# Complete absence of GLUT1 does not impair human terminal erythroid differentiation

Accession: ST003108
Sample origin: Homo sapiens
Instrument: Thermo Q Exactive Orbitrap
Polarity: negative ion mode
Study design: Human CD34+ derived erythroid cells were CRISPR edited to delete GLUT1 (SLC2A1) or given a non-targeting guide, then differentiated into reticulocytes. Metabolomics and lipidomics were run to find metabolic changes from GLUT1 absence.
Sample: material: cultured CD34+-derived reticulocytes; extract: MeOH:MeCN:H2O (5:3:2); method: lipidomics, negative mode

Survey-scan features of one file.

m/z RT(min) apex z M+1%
239.0592 3.42 1.2e6 - -
841.6442 3.42 4.5e5 - -
1476.0997 3.42 3.0e5 - -
838.5972 3.42 2.6e5 - -
844.6069 3.44 4.3e7 1 51
766.5388 3.44 2.6e7 1 49
533.4059 3.44 3.0e6 1 38
223.0277 3.44 2.0e6 - -
847.5812 3.44 1.8e6 1 57
820.5623 3.44 1.1e6 - -
867.6596 3.44 1.1e6 - -
770.5698 3.44 7.3e5 1 49
871.5812 3.44 7.2e5 1 48
305.1972 3.44 7.1e5 1 13
926.6100 3.44 6.2e5 - -
760.5287 3.44 4.2e5 - -
830.5345 3.44 3.3e5 - -
381.3736 3.44 3.1e5 - -
224.0268 3.44 2.6e5 - -
950.6103 3.44 2.5e5 - -
225.0246 3.44 2.2e5 - -
742.5392 3.45 1.6e7 1 44
792.5538 3.45 5.7e6 1 51
736.5288 3.45 2.6e6 1 45
832.6075 3.45 2.4e6 1 55
802.5970 3.45 2.2e6 1 50
473.3847 3.45 1.4e6 1 35
599.5004 3.45 7.7e5 - -
762.5439 3.45 6.3e5 - -
848.5421 3.45 4.0e5 - -
829.5356 3.45 3.2e5 - -
824.5422 3.45 2.2e5 - -
840.6125 3.45 1.9e5 - -
774.5441 3.46 7.1e6 1 50
804.6119 3.46 3.5e6 1 50
873.5954 3.46 6.1e5 - -
730.5391 3.46 4.3e5 - -
878.6277 3.46 4.2e5 1 52
807.5882 3.46 3.4e5 1 49
593.3727 3.46 3.2e5 1 53
